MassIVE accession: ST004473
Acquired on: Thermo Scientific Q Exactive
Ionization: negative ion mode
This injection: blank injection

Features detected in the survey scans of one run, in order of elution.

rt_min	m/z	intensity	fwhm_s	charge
2.57	499.219	7.0e5	4	-
2.57	297.047	6.6e5	5	-
2.57	533.260	6.4e5	3	-
2.58	412.197	9.5e5	5	-
2.58	445.281	9.1e5	10	-
2.58	383.136	8.5e5	7	-
2.58	201.041	8.5e5	4	-
2.58	413.197	8.5e5	4	-
2.58	337.166	8.0e5	10	-
2.58	425.182	7.9e5	14	-
2.58	439.197	7.1e5	11	-
2.58	511.254	5.7e5	2	-
2.58	413.146	5.4e5	3	-
2.58	449.203	9.0e5	8	-
2.58	455.193	8.7e5	13	-
2.58	497.311	8.5e5	9	-
2.58	483.224	8.5e5	9	-
2.58	381.156	7.7e5	12	-
2.58	467.229	5.5e5	6	-
2.59	469.208	1.0e6	11	-
2.59	403.161	9.0e5	11	-
2.59	231.051	8.5e5	19	-
2.59	513.307	6.9e5	9	-
2.59	515.250	9.0e5	13	-
2.59	330.201	8.9e5	5	-
2.59	402.186	6.7e5	2	-
2.59	485.203	6.6e5	7	-
2.59	321.134	5.0e5	3	-
2.60	275.150	7.1e5	9	-
2.60	529.302	6.9e5	6	-
2.60	374.155	6.7e5	5	-
2.60	298.138	6.9e5	6	-
2.61	545.297	6.4e5	8	-
2.61	487.219	1.1e6	12	-
2.61	436.182	9.4e5	6	-
2.61	427.162	7.6e5	9	-
2.61	543.281	6.5e5	6	-
2.61	330.128	5.3e5	3	-
2.62	381.193	9.1e5	12	-
2.62	101.024	8.1e5	16	-
2.62	291.109	7.9e5	4	-
2.62	531.245	6.6e5	2	-
2.62	545.260	6.4e5	5	-
2.62	386.192	5.7e5	6	-
2.62	477.235	1.1e6	13	-
2.62	357.119	1.1e6	12	-
2.62	499.254	1.0e6	12	-
2.62	415.162	9.5e5	11	-
2.62	295.155	8.8e5	12	-
2.62	411.166	7.9e5	15	-
2.62	447.187	7.6e5	7	-
2.62	169.850	6.8e5	3	-
2.62	573.292	5.5e5	3	-
2.62	513.233	5.2e5	1	-
2.63	361.224	9.2e5	8	-
2.63	358.159	9.2e5	8	-
2.63	209.082	8.7e5	6	-
2.63	85.029	8.3e5	9	-
2.63	126.905	7.6e5	13	-
2.63	400.205	7.5e5	9	-
2.63	494.224	7.2e5	2	-
2.63	363.204	1.0e6	7	-
2.63	181.087	9.4e5	7	-
2.63	237.113	6.5e5	4	-
2.63	515.322	4.7e5	3	-
2.64	209.118	8.5e5	4	-
2.64	434.166	8.2e5	4	-
2.64	420.187	6.8e5	4	-
2.64	296.122	5.5e5	3	-
2.64	237.077	9.4e5	11	-
2.64	545.369	9.1e5	3	-
2.64	272.122	8.5e5	10	-
2.64	137.097	8.4e5	6	-
2.64	342.164	7.4e5	6	-
2.64	97.029	7.0e5	5	-
2.64	344.144	6.8e5	5	-
2.64	305.125	6.6e5	6	-
2.64	493.265	6.3e5	3	-
2.64	417.604	6.1e5	1	-
2.64	474.243	5.2e5	2	-
2.65	109.066	1.1e6	7	-
2.65	501.235	1.0e6	10	-
2.65	503.251	9.5e5	12	-
2.65	265.075	8.1e5	9	-
2.65	573.401	7.9e5	4	-
2.65	286.138	7.7e5	6	-
2.65	235.098	7.0e5	4	-
2.65	356.180	6.8e5	2	-
2.65	411.204	6.6e5	4	-
2.65	332.180	6.0e5	2	-
2.65	531.318	5.7e5	2	-
2.65	477.271	9.9e5	6	-
2.65	401.146	8.6e5	12	-
2.65	402.222	7.7e5	8	-
2.65	272.159	6.2e5	3	-
2.65	290.133	6.0e5	5	-
2.66	461.276	9.2e5	6	-
2.66	416.238	9.0e5	8	-
2.66	473.203	8.0e5	11	-
2.66	499.219	7.6e5	3	-
